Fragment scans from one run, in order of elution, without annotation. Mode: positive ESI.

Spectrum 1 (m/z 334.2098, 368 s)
- 97.082, 7
- 99.054, 3
- 109.112, 5
- 111.151, 2
- 113.005, 9
- 115.058, 7
- 127.117, 3
- 141.086, 6
- 149.189, 7
- 155.165, 4
- 157.110, 6
- 167.068, 12
- 169.143, 9
- 171.046, 17
- 181.071, 4
- 183.084, 2
- 187.229, 3
- 204.218, 5
- 246.154, 2
- 250.165, 36
- 251.015, 3
- 257.246, 3
- 260.194, 5
- 264.239, 3
- 267.102, 4
- 270.302, 3
- 271.215, 4
- 274.300, 8
- 276.164, 3
- 289.279, 5
- 298.291, 5
- 299.201, 6
- 302.244, 4
- 306.311, 3
- 316.193, 100
- 317.234, 22

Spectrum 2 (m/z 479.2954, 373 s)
- 235.238, 5
- 252.248, 5
- 265.305, 4
- 266.285, 8
- 284.790, 5
- 292.294, 7
- 305.231, 6
- 325.275, 4
- 341.707, 5
- 351.013, 10
- 363.273, 5
- 366.446, 4
- 391.449, 31
- 392.304, 100
- 395.454, 4
- 403.208, 12
- 405.311, 7
- 415.371, 18
- 416.388, 4
- 417.371, 5
- 419.293, 16
- 420.429, 8
- 421.343, 30
- 433.471, 5
- 434.346, 6
- 436.308, 4
- 438.869, 36
- 443.441, 9
- 444.422, 4
- 446.402, 5
- 447.361, 26
- 448.660, 5
- 449.449, 9
- 461.353, 58
- 462.442, 24
- 463.457, 4

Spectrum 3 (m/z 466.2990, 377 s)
- 113.062, 3
- 123.022, 4
- 139.123, 3
- 224.219, 3
- 280.223, 3
- 292.298, 3
- 294.280, 5
- 297.135, 4
- 310.244, 5
- 319.204, 4
- 334.304, 5
- 353.223, 6
- 364.247, 5
- 365.370, 6
- 378.307, 12
- 379.342, 15
- 387.233, 4
- 392.263, 9
- 393.333, 7
- 403.419, 3
- 406.201, 13
- 407.310, 7
- 408.282, 34
- 409.272, 4
- 410.178, 11
- 411.186, 4
- 412.350, 3
- 419.354, 33
- 420.321, 9
- 421.231, 5
- 422.328, 5
- 431.417, 7
- 434.404, 12
- 448.300, 100
- 449.227, 56
- 458.872, 4

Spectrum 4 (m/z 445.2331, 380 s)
- 195.210, 3
- 239.255, 2
- 253.256, 2
- 255.296, 3
- 295.190, 17
- 296.250, 4
- 329.228, 5
- 341.071, 4
- 371.321, 3
- 385.437, 4
- 386.418, 3
- 387.370, 4
- 399.355, 2
- 413.295, 9
- 415.358, 2
- 426.456, 3
- 427.445, 10
- 429.192, 100
- 429.966, 4

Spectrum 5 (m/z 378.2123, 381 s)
- 97.025, 3
- 99.000, 4
- 111.060, 3
- 113.068, 3
- 115.016, 3
- 123.068, 3
- 140.176, 2
- 239.176, 9
- 248.140, 3
- 265.294, 2
- 266.212, 6
- 292.198, 100
- 293.163, 3
- 304.170, 3
- 346.295, 2
- 360.251, 83
- 361.226, 12

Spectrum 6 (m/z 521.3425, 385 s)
- 123.145, 14
- 137.028, 6
- 157.103, 7
- 181.073, 22
- 197.186, 8
- 213.194, 9
- 215.087, 64
- 263.246, 7
- 295.212, 22
- 329.251, 6
- 335.078, 6
- 339.289, 48
- 387.258, 6
- 391.304, 6
- 393.447, 7
- 409.233, 31
- 411.311, 9
- 417.317, 6
- 421.476, 5
- 423.212, 6
- 427.354, 26
- 443.262, 6
- 444.672, 15
- 445.305, 100
- 447.417, 8
- 457.314, 10
- 458.353, 6
- 461.316, 25
- 462.519, 12
- 463.343, 96
- 485.430, 13
- 486.293, 5
- 489.361, 80
- 491.483, 11
- 503.350, 57
- 504.452, 22

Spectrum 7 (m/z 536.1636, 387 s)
- 149.045, 50
- 167.055, 16
- 221.084, 10
- 223.063, 9
- 225.043, 4
- 239.095, 7
- 277.177, 2
- 281.051, 56
- 299.062, 100
- 326.965, 5
- 341.018, 7
- 344.976, 23
- 355.069, 2
- 359.029, 16
- 415.037, 41

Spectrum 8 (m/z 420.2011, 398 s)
- 125.080, 7
- 157.151, 5
- 169.021, 5
- 275.272, 5
- 276.280, 7
- 283.196, 9
- 286.213, 5
- 292.275, 19
- 294.259, 4
- 302.066, 6
- 313.077, 5
- 317.241, 8
- 318.194, 40
- 319.175, 5
- 320.362, 7
- 331.210, 5
- 336.315, 7
- 343.249, 5
- 344.266, 10
- 346.303, 7
- 360.432, 12
- 361.358, 6
- 362.267, 10
- 363.257, 7
- 369.174, 6
- 374.302, 15
- 375.247, 5
- 377.345, 6
- 385.310, 24
- 387.308, 6
- 388.289, 11
- 389.397, 11
- 390.322, 5
- 392.344, 21
- 402.226, 74
- 403.275, 100

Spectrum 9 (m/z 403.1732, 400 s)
- 137.116, 3
- 138.150, 5
- 183.146, 4
- 197.186, 3
- 233.278, 4
- 241.200, 4
- 255.197, 9
- 265.166, 12
- 267.247, 11
- 271.310, 8
- 277.190, 5
- 283.219, 22
- 287.252, 4
- 298.327, 4
- 300.212, 3
- 301.173, 3
- 312.247, 4
- 313.298, 5
- 327.279, 5
- 329.203, 16
- 331.284, 4
- 339.308, 4
- 340.381, 4
- 343.397, 9
- 345.067, 16
- 347.310, 8
- 357.347, 6
- 358.407, 6
- 367.307, 15
- 368.401, 5
- 371.294, 23
- 373.336, 4
- 375.197, 4
- 385.297, 100
- 386.301, 54
- 387.407, 4

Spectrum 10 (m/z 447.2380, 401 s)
- 105.070, 13
- 106.073, 3
- 106.910, 3
- 127.107, 3
- 134.040, 3
- 181.023, 100
- 183.930, 3
- 216.122, 5
- 219.048, 3
- 230.991, 2
- 232.116, 4
- 254.838, 2
- 289.104, 89
- 311.089, 3
- 361.028, 5
- 400.196, 11
- 402.239, 9
- 447.236, 29

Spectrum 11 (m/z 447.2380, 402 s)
- 141.088, 3
- 181.045, 7
- 241.140, 3
- 255.148, 3
- 289.094, 66
- 296.250, 3
- 297.113, 4
- 307.229, 4
- 309.167, 5
- 311.136, 6
- 313.104, 3
- 327.154, 3
- 329.223, 3
- 343.012, 9
- 345.186, 8
- 360.373, 8
- 371.360, 3
- 373.293, 5
- 383.327, 3
- 387.267, 17
- 388.277, 30
- 389.345, 12
- 391.130, 4
- 399.298, 5
- 400.274, 3
- 401.319, 3
- 402.256, 16
- 403.323, 5
- 411.351, 6
- 412.237, 6
- 413.352, 3
- 415.207, 8
- 429.331, 30
- 430.210, 16
- 431.112, 100
- 432.014, 3

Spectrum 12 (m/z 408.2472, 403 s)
- 292.246, 100
- 306.252, 2
- 308.207, 10
- 332.270, 26
- 360.279, 14
- 361.336, 6
- 373.368, 2
- 390.322, 7
- 391.332, 8

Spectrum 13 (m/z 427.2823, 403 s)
- 123.117, 5
- 140.143, 7
- 258.170, 7
- 292.202, 1
- 380.279, 12
- 427.280, 100

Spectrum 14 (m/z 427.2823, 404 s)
- 111.103, 2
- 123.081, 5
- 128.965, 6
- 140.102, 9
- 181.111, 2
- 185.089, 13
- 195.122, 2
- 203.187, 4
- 255.214, 2
- 258.182, 40
- 269.215, 33
- 279.269, 3
- 287.254, 6
- 292.266, 5
- 295.224, 7
- 297.254, 7
- 309.264, 3
- 311.202, 4
- 315.313, 22
- 353.218, 6
- 367.384, 9
- 369.236, 5
- 380.328, 100
- 381.247, 5
- 382.282, 6
- 395.327, 8
- 409.337, 21
- 410.311, 14

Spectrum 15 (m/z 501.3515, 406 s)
- 102.091, 40
- 118.086, 4
- 123.042, 3
- 123.117, 4
- 124.991, 3
- 175.006, 2
- 181.083, 3
- 184.169, 4
- 185.012, 8
- 193.017, 6
- 195.099, 3
- 200.164, 3
- 211.027, 3
- 219.032, 2
- 233.049, 3
- 235.027, 10
- 245.049, 3
- 249.044, 4
- 253.038, 3
- 253.142, 2
- 255.121, 4
- 261.043, 11
- 263.059, 2
- 275.059, 2
- 279.054, 2
- 291.054, 6
- 295.064, 2
- 295.152, 3
- 305.069, 2
- 309.065, 2
- 313.074, 2
- 351.090, 2
- 367.085, 6
- 441.121, 16
- 459.135, 2
- 501.353, 100

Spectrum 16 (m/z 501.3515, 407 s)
- 184.180, 2
- 200.196, 2
- 239.102, 3
- 253.166, 2
- 255.140, 3
- 269.207, 2
- 293.122, 2
- 295.169, 3
- 311.242, 3
- 313.250, 3
- 329.281, 2
- 353.252, 3
- 369.231, 4
- 371.326, 2
- 399.297, 2
- 401.345, 3
- 411.154, 3
- 427.317, 5
- 440.306, 5
- 441.188, 100
- 442.163, 14
- 443.324, 4
- 469.282, 4
- 483.278, 10
- 484.383, 34

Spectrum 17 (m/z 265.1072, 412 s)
- 69.060, 3
- 81.114, 7
- 111.108, 8
- 119.037, 21
- 123.161, 5
- 127.070, 3
- 129.046, 48
- 135.123, 4
- 137.116, 11
- 147.138, 3
- 149.099, 10
- 150.100, 4
- 151.013, 6
- 153.201, 4
- 165.138, 4
- 167.096, 5
- 169.118, 4
- 177.161, 4
- 179.227, 4
- 183.169, 6
- 189.170, 5
- 191.053, 5
- 195.163, 4
- 201.165, 5
- 205.188, 8
- 207.089, 13
- 209.104, 5
- 219.123, 17
- 221.189, 9
- 223.156, 9
- 229.162, 11
- 233.090, 10
- 235.159, 4
- 246.167, 6
- 247.131, 100
- 248.147, 4

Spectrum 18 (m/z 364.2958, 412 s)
- 104.864, 9
- 109.064, 11
- 123.080, 42
- 138.091, 99
- 141.090, 23
- 149.024, 18
- 149.060, 10
- 179.107, 25
- 194.123, 9
- 196.133, 31
- 224.164, 100
- 277.191, 45
- 280.064, 11
- 280.129, 28
- 280.165, 31
- 306.180, 18
- 308.193, 14
- 318.181, 49
- 331.989, 9
- 336.193, 37
- 345.238, 13
- 346.210, 24
- 346.239, 33

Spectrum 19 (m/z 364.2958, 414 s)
- 88.106, 100
- 224.151, 7
- 248.122, 3
- 277.189, 7
- 280.188, 4
- 304.171, 2
- 306.258, 3
- 308.216, 4
- 318.269, 4
- 319.303, 4
- 328.375, 3
- 329.284, 2
- 332.279, 3
- 336.289, 3
- 346.230, 30
- 347.245, 13
- 364.292, 11

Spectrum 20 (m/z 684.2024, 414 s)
- 149.045, 44
- 167.055, 15
- 199.132, 3
- 209.011, 2
- 221.084, 33
- 223.064, 7
- 225.043, 40
- 239.095, 22
- 266.999, 4
- 281.051, 12
- 285.010, 35
- 299.062, 20
- 324.986, 8
- 341.018, 48
- 342.997, 4
- 344.977, 2
- 355.070, 28
- 359.029, 100
- 400.984, 9
- 418.996, 9
- 429.089, 6
- 475.005, 3

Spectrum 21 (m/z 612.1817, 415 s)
- 149.045, 22
- 150.044, 3
- 151.042, 4
- 167.055, 6
- 221.084, 25
- 222.085, 8
- 223.081, 14
- 225.044, 3
- 239.095, 18
- 240.096, 6
- 241.091, 8
- 266.999, 3
- 281.051, 10
- 282.052, 5
- 283.049, 7
- 285.010, 27
- 286.010, 12
- 287.007, 19
- 299.062, 21
- 300.063, 8
- 301.058, 17
- 344.977, 4
- 346.974, 4
- 355.070, 63
- 356.071, 39
- 357.068, 100
- 375.077, 2
- 400.983, 3
- 401.985, 3
- 402.983, 15
- 415.035, 4
- 416.036, 3
- 417.035, 13
- 419.995, 2
- 420.992, 9
- 491.055, 3

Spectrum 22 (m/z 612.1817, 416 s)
- 221.219, 4
- 223.170, 2
- 281.177, 4
- 283.177, 4
- 355.124, 47
- 356.138, 41
- 357.146, 100
- 358.086, 2
- 373.235, 4
- 552.601, 2
- 577.385, 2
- 579.326, 9
- 580.452, 4
- 593.689, 3
- 594.651, 6
- 595.442, 11

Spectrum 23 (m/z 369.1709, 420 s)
- 103.126, 2
- 105.046, 100
- 111.095, 3
- 119.078, 5
- 185.141, 4
- 197.156, 5
- 215.099, 3
- 233.058, 12
- 237.177, 2
- 249.137, 26
- 263.158, 8
- 277.131, 2
- 281.076, 3
- 293.225, 4
- 295.201, 4
- 309.217, 12
- 323.331, 4
- 327.104, 5
- 333.249, 3
- 337.172, 4
- 339.250, 2
- 350.394, 3
- 351.243, 20
- 352.277, 3

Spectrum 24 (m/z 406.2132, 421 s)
- 99.044, 4
- 123.117, 4
- 140.143, 4
- 149.059, 4
- 156.079, 2
- 206.117, 17
- 209.117, 6
- 220.108, 10
- 221.117, 5
- 222.148, 2
- 233.116, 5
- 304.165, 100
- 306.182, 6
- 316.163, 2
- 322.176, 60
- 360.126, 2
- 360.227, 14
- 361.127, 8
- 361.232, 22
- 378.334, 65
- 388.257, 9

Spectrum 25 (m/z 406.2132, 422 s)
- 123.164, 2
- 233.223, 2
- 276.307, 4
- 303.307, 2
- 304.237, 100
- 306.245, 4
- 322.242, 4
- 345.292, 2
- 346.238, 5
- 347.407, 3
- 348.339, 6
- 360.317, 7
- 361.360, 17
- 370.366, 3
- 371.333, 5
- 374.356, 3
- 378.447, 50
- 387.445, 5
- 388.324, 51
- 389.275, 55

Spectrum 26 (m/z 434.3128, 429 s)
- 97.065, 3
- 98.984, 51
- 99.044, 2
- 105.070, 21
- 106.073, 11
- 107.076, 2
- 113.060, 2
- 115.075, 12
- 121.065, 8
- 122.068, 5
- 210.951, 3
- 292.202, 20
- 374.246, 2
- 376.260, 100

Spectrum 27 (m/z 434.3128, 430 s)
- 143.113, 2
- 282.223, 2
- 283.183, 4
- 292.241, 11
- 321.145, 2
- 322.096, 4
- 323.019, 3
- 324.029, 4
- 346.259, 2
- 350.322, 4
- 371.380, 3
- 375.411, 2
- 376.324, 100
- 377.346, 3
- 387.336, 3
- 388.253, 32
- 389.251, 88
- 390.114, 4
- 392.442, 17
- 399.256, 5
- 402.391, 4
- 406.457, 3
- 415.430, 3
- 416.366, 23
- 417.335, 19

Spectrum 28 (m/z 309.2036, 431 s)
- 109.136, 2
- 117.143, 2
- 121.082, 3
- 123.160, 3
- 140.165, 2
- 147.172, 2
- 149.024, 4
- 153.165, 4
- 175.228, 3
- 179.205, 4
- 183.158, 4
- 193.179, 6
- 195.149, 6
- 207.262, 7
- 209.159, 5
- 225.227, 3
- 233.249, 9
- 235.279, 5
- 239.182, 13
- 247.245, 4
- 249.238, 5
- 251.303, 14
- 253.251, 6
- 263.269, 9
- 265.269, 6
- 267.317, 5
- 273.246, 13
- 274.166, 3
- 277.173, 52
- 278.343, 3
- 279.313, 2
- 281.327, 3
- 290.333, 3
- 291.264, 100
- 292.340, 8

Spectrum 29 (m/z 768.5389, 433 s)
- 299.104, 14
- 309.171, 16
- 385.471, 13
- 408.196, 14
- 425.356, 13
- 461.352, 13
- 465.377, 13
- 483.699, 17
- 485.392, 22
- 494.526, 16
- 503.414, 14
- 564.304, 28
- 568.807, 21
- 599.281, 16
- 605.596, 14
- 619.506, 14
- 627.639, 23
- 647.685, 24
- 654.826, 18
- 668.604, 15
- 681.443, 15
- 684.304, 14
- 706.312, 14
- 709.576, 27
- 710.679, 60
- 715.418, 17
- 716.451, 19
- 719.656, 14
- 724.056, 19
- 733.019, 34
- 733.891, 20
- 736.442, 47
- 746.112, 13
- 750.592, 100
- 751.553, 77
- 759.605, 16

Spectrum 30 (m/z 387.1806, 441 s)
- 97.022, 4
- 105.073, 100
- 119.041, 7
- 127.020, 20
- 137.014, 3
- 145.010, 6
- 203.148, 3
- 233.092, 8
- 245.139, 6
- 263.083, 24
- 265.126, 14
- 281.137, 67
- 369.174, 6

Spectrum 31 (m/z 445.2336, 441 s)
- 223.240, 9
- 267.204, 2
- 297.229, 3
- 339.351, 3
- 341.104, 7
- 355.208, 4
- 357.044, 2
- 371.110, 3
- 377.396, 2
- 381.364, 3
- 387.366, 2
- 413.431, 3
- 426.518, 4
- 427.380, 11
- 428.376, 6
- 429.191, 100
- 436.386, 2

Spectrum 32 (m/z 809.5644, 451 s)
- 259.282, 13
- 323.014, 14
- 361.339, 18
- 405.326, 22
- 409.412, 20
- 412.151, 42
- 416.366, 45
- 421.280, 16
- 434.415, 51
- 486.481, 18
- 505.389, 16
- 521.401, 21
- 535.347, 16
- 539.382, 16
- 551.530, 14
- 565.732, 13
- 597.358, 16
- 603.574, 14
- 621.746, 22
- 624.786, 54
- 635.551, 15
- 637.991, 26
- 679.505, 25
- 706.399, 17
- 719.630, 13
- 722.663, 43
- 731.487, 18
- 733.196, 24
- 745.591, 14
- 749.526, 39
- 751.568, 19
- 755.500, 14
- 775.604, 25
- 779.568, 25
- 791.628, 100
- 793.177, 14

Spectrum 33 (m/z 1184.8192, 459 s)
- 294.946, 20
- 318.762, 19
- 344.959, 15
- 404.662, 22
- 444.109, 15
- 485.279, 17
- 535.637, 42
- 578.031, 14
- 605.327, 25
- 640.822, 14
- 651.559, 16
- 730.898, 22
- 742.499, 21
- 763.996, 25
- 795.216, 40
- 812.545, 21
- 866.474, 20
- 924.570, 38
- 925.722, 67
- 999.325, 59
- 1015.261, 14
- 1034.501, 15
- 1056.081, 36
- 1059.320, 21
- 1088.917, 44
- 1096.590, 59
- 1097.512, 71
- 1099.906, 17
- 1104.318, 23
- 1110.914, 56
- 1120.788, 19
- 1124.051, 76
- 1134.804, 21
- 1142.619, 58
- 1149.065, 23
- 1167.358, 100

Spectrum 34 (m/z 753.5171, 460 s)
- 376.341, 58
- 377.335, 100
- 378.370, 61

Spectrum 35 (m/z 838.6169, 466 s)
- 279.125, 3
- 322.296, 3
- 365.215, 3
- 385.301, 3
- 409.204, 3
- 420.934, 3
- 540.435, 3
- 594.632, 3
- 596.214, 2
- 607.038, 4
- 631.739, 3
- 634.647, 2
- 642.618, 2
- 650.252, 4
- 651.811, 4
- 652.794, 3
- 653.696, 100
- 654.758, 3
- 656.495, 3
- 658.340, 2
- 692.829, 4
- 708.341, 5
- 713.765, 3
- 738.450, 4
- 751.751, 12
- 757.531, 4
- 766.166, 5
- 776.405, 3
- 778.667, 4
- 800.237, 5
- 802.510, 3
- 807.405, 3
- 820.716, 15
- 821.628, 8
- 822.687, 2
- 830.196, 2

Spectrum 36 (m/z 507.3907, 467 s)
- 132.070, 100
- 132.822, 3
- 335.328, 2
- 376.344, 25
- 377.389, 3
- 395.410, 4
- 420.476, 4
- 447.287, 7
- 449.434, 6
- 456.375, 4
- 461.330, 2
- 463.401, 3
- 471.442, 3
- 472.480, 3
- 475.448, 5
- 489.338, 27
- 490.357, 5

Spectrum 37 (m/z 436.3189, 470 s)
- 98.984, 10
- 106.908, 3
- 108.044, 4
- 108.999, 2
- 177.094, 3
- 180.200, 2
- 202.109, 4
- 237.808, 2
- 239.027, 2
- 294.328, 2
- 352.191, 2
- 376.258, 18
- 377.263, 100
- 378.267, 3
- 436.318, 4

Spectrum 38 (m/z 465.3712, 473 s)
- 156.174, 3
- 168.949, 2
- 222.252, 2
- 279.191, 3
- 283.119, 2
- 295.239, 4
- 299.178, 2
- 323.238, 2
- 327.154, 3
- 335.032, 14
- 335.768, 14
- 343.260, 2
- 347.376, 4
- 349.264, 3
- 353.432, 3
- 360.946, 3
- 363.345, 6
- 376.293, 51
- 377.302, 95
- 378.293, 100
- 387.457, 3
- 402.295, 4
- 405.281, 13
- 406.048, 2
- 407.324, 7
- 419.435, 2
- 420.398, 3
- 423.129, 3
- 443.891, 4
- 446.307, 3
- 447.373, 32
- 448.386, 6
- 465.373, 34

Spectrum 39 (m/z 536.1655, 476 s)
- 149.045, 51
- 151.073, 2
- 167.055, 16
- 221.084, 10
- 223.064, 11
- 225.043, 3
- 239.095, 7
- 281.051, 57
- 299.062, 100
- 326.966, 4
- 341.018, 7
- 344.976, 21
- 353.230, 3
- 355.070, 2
- 359.029, 15
- 415.037, 47
- 503.108, 3

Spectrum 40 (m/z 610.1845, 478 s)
- 149.045, 17
- 167.055, 5
- 221.084, 26
- 225.043, 2
- 239.095, 17
- 266.998, 3
- 281.051, 12
- 285.010, 29
- 299.062, 21
- 344.976, 4
- 355.070, 100
- 400.985, 11
- 415.037, 10
- 418.996, 7
- 489.056, 2

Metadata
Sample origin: Homo sapiens
Mass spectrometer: LTQ Orbitrap Velos
Study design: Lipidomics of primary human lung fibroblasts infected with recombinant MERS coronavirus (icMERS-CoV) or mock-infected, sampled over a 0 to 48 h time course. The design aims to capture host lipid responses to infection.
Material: primary lung fibroblasts
Treatment: mock infection (control)
Method: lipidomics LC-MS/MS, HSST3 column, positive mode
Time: 48 h
Title: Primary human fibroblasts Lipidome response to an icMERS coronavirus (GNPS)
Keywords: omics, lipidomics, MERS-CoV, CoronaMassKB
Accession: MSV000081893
